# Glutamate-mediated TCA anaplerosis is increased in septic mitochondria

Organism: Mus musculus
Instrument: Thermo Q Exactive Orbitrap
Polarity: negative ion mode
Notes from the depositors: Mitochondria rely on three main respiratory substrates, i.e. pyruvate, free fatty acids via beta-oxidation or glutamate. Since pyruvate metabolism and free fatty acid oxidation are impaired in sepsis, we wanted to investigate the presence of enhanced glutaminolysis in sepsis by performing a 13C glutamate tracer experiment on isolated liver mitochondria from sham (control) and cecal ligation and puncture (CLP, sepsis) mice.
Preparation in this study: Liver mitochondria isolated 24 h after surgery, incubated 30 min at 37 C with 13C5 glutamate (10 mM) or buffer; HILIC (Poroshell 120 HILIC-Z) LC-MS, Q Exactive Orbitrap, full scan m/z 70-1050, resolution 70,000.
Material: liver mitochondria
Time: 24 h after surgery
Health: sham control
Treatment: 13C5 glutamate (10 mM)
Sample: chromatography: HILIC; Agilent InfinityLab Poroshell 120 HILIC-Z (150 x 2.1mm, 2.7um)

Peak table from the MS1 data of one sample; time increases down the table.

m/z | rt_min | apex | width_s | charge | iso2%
747.027 | 34.22 | 2.8e5 | 16 | 1 | -
574.995 | 34.22 | 2.3e5 | 27 | - | -
441.036 | 34.23 | 5.3e5 | 19 | 1 | -
469.009 | 34.23 | 4.9e5 | 18 | - | -
551.012 | 34.23 | 4.0e5 | 19 | 1 | 30
495.008 | 34.23 | 3.3e5 | 29 | - | -
525.018 | 34.23 | 3.3e5 | 15 | - | -
523.039 | 34.23 | 3.2e5 | 16 | 1 | -
549.016 | 34.23 | 2.8e5 | 15 | - | -
607.021 | 34.23 | 2.6e5 | 15 | - | -
141.014 | 34.23 | 2.5e5 | 2 | - | -
577.011 | 34.23 | 2.1e5 | 26 | - | -
689.023 | 34.23 | 2.0e5 | 13 | - | -
427.020 | 34.24 | 4.4e6 | 25 | 1 | 3
413.004 | 34.24 | 5.5e5 | 23 | - | -
485.026 | 34.24 | 4.8e5 | 27 | 1 | -
510.027 | 34.24 | 3.7e5 | 20 | - | -
665.026 | 34.24 | 2.7e5 | 16 | - | -
633.014 | 34.24 | 2.7e5 | 15 | - | -
691.018 | 34.24 | 2.2e5 | 22 | - | -
410.989 | 34.24 | 2.2e5 | 31 | - | -
911.029 | 34.24 | 2.1e5 | 12 | - | -
592.030 | 34.25 | 2.1e5 | 21 | - | -
829.029 | 34.26 | 2.3e5 | 15 | 1 | -
492.992 | 34.26 | 2.1e5 | 29 | - | -
693.280 | 34.26 | 1.9e5 | 12 | 1 | -
567.029 | 34.27 | 9.3e5 | 23 | 1 | -
591.026 | 34.28 | 1.5e6 | 20 | - | -
333.055 | 34.28 | 6.3e5 | 29 | - | -
673.028 | 34.28 | 6.2e5 | 18 | - | -
579.065 | 34.28 | 5.0e5 | 19 | 1 | -
895.035 | 34.28 | 4.7e5 | 17 | - | -
429.016 | 34.28 | 4.5e5 | 35 | - | -
656.997 | 34.28 | 2.4e5 | 25 | - | -
509.023 | 34.29 | 2.5e6 | 23 | - | -
511.019 | 34.29 | 1.1e6 | 33 | - | -
731.033 | 34.29 | 1.0e6 | 19 | 1 | -
649.031 | 34.29 | 9.1e5 | 20 | - | -
415.059 | 34.29 | 7.8e5 | 26 | 1 | -
497.062 | 34.29 | 6.8e5 | 21 | - | -
813.034 | 34.30 | 7.4e5 | 18 | - | -
977.035 | 34.30 | 3.7e5 | 17 | 1 | -
755.030 | 34.30 | 2.3e5 | 17 | - | -
773.020 | 34.30 | 2.1e5 | 20 | - | -
717.017 | 34.30 | 1.9e5 | 23 | - | -
661.067 | 34.33 | 4.2e5 | 17 | - | -
743.069 | 34.33 | 3.0e5 | 17 | - | -
797.039 | 34.34 | 1.9e6 | 16 | - | -
619.021 | 34.34 | 5.8e5 | 26 | 1 | -
141.019 | 34.34 | 3.3e5 | 2 | - | -
1043.041 | 34.34 | 3.0e5 | 15 | - | -
70.340 | 34.34 | 2.0e5 | 18 | - | -
715.038 | 34.35 | 3.8e6 | 18 | 1 | -
593.022 | 34.35 | 1.0e6 | 29 | - | -
879.040 | 34.35 | 9.7e5 | 16 | - | -
961.041 | 34.35 | 7.2e5 | 15 | 1 | -
455.015 | 34.36 | 1.1e6 | 35 | 1 | 4
757.025 | 34.37 | 5.8e5 | 22 | - | -
825.070 | 34.37 | 2.3e5 | 12 | 1 | -
552.037 | 34.38 | 1.1e6 | 21 | 1 | -
675.024 | 34.38 | 9.1e5 | 24 | - | -
537.018 | 34.38 | 8.6e5 | 28 | - | -
701.023 | 34.38 | 5.4e5 | 22 | - | -
798.043 | 34.38 | 4.0e5 | 17 | - | -
921.027 | 34.38 | 2.9e5 | 21 | 1 | -
880.045 | 34.38 | 2.5e5 | 13 | - | -
839.027 | 34.39 | 4.1e5 | 21 | - | -
471.035 | 34.39 | 3.8e5 | 22 | - | -
783.024 | 34.39 | 2.5e5 | 21 | - | -
717.043 | 34.40 | 2.1e5 | 16 | - | -
444.986 | 34.41 | 2.1e5 | 29 | - | -
373.012 | 34.49 | 1.6e6 | 39 | - | -
291.008 | 34.49 | 9.0e5 | 42 | - | -
141.014 | 34.51 | 3.6e5 | 15 | - | -
209.005 | 34.54 | 4.2e5 | 49 | - | -
362.983 | 34.54 | 2.6e5 | 33 | - | -
127.002 | 34.60 | 2.0e6 | 57 | - | -
567.008 | 34.65 | 3.6e5 | 13 | - | -
649.010 | 34.65 | 2.6e5 | 12 | 1 | -
485.005 | 34.66 | 5.7e5 | 12 | - | -
403.001 | 34.68 | 7.0e5 | 14 | 1 | 8
156.991 | 34.69 | 5.0e5 | 21 | 1 | -
320.998 | 34.70 | 3.9e5 | 14 | 1 | 11
141.014 | 34.76 | 2.0e5 | 7 | - | -
203.024 | 34.82 | 1.7e6 | 2 | - | -
407.021 | 34.83 | 2.0e5 | 6 | 1 | 20
447.036 | 34.85 | 2.0e6 | 9 | 1 | 12
529.040 | 34.85 | 6.7e5 | 8 | 1 | 15
433.021 | 34.85 | 5.0e5 | 11 | 1 | 14
611.042 | 34.85 | 3.0e5 | 6 | 1 | -
325.018 | 34.85 | 2.1e5 | 9 | - | -
283.029 | 34.86 | 4.3e6 | 12 | - | -
365.033 | 34.86 | 2.5e6 | 11 | 1 | 15
285.027 | 34.86 | 6.1e5 | 11 | 1 | -
269.014 | 34.86 | 4.3e5 | 12 | 1 | 15
351.017 | 34.86 | 3.8e5 | 12 | 1 | -
176.981 | 34.86 | 2.0e5 | 11 | - | -
589.048 | 34.87 | 3.8e5 | 7 | 1 | 24
671.050 | 34.87 | 2.2e5 | 6 | 1 | 28
187.010 | 34.88 | 1.3e6 | 12 | 1 | 2
507.045 | 34.88 | 8.2e5 | 7 | 1 | 25
425.042 | 34.88 | 5.1e5 | 8 | 1 | 32
174.002 | 34.88 | 4.4e5 | 11 | - | -
301.027 | 34.88 | 4.0e5 | 6 | 1 | 29
157.036 | 34.88 | 2.6e5 | 10 | 1 | 17
159.015 | 34.88 | 2.5e5 | 12 | 1 | 78
329.022 | 34.88 | 2.2e5 | 8 | - | -
343.038 | 34.88 | 1.7e6 | 7 | 1 | 25
284.030 | 34.88 | 4.1e5 | 11 | 1 | 15
173.031 | 34.88 | 2.8e5 | 10 | 1 | 16
202.027 | 34.90 | 2.6e6 | 12 | - | -
441.019 | 34.90 | 2.8e5 | 14 | 1 | 18
284.033 | 34.90 | 2.1e5 | 11 | - | -
523.023 | 34.91 | 2.3e5 | 12 | - | -
359.016 | 34.93 | 5.9e5 | 12 | 1 | 15
218.007 | 34.97 | 7.5e5 | 23 | - | -
381.010 | 34.98 | 6.3e5 | 22 | - | -
189.980 | 34.98 | 3.5e5 | 24 | - | -
220.997 | 34.98 | 2.5e5 | 23 | - | -
463.014 | 34.99 | 2.9e5 | 23 | 1 | -
189.009 | 35.00 | 4.2e5 | 23 | - | -
115.921 | 35.05 | 1.8e6 | 30 | - | -
299.007 | 35.05 | 1.4e6 | 23 | 1 | -
202.988 | 35.05 | 7.6e5 | 30 | - | -
231.979 | 35.05 | 3.3e5 | 19 | - | -
374.993 | 35.05 | 2.3e5 | 16 | - | -
234.976 | 35.13 | 1.4e6 | 24 | 1 | 38
115.921 | 35.22 | 1.6e6 | 5 | - | -
255.234 | 35.42 | 5.4e5 | 9 | - | -
115.921 | 35.49 | 1.8e6 | 7 | - | -
115.921 | 35.56 | 1.5e6 | 7 | - | -
115.921 | 35.93 | 1.3e6 | 7 | - | -
115.921 | 36.03 | 1.3e6 | 17 | - | -
181.010 | 36.45 | 3.0e6 | 23 | - | -
116.929 | 36.54 | 6.4e5 | 116 | - | -
115.921 | 36.74 | 9.5e5 | 9 | - | -
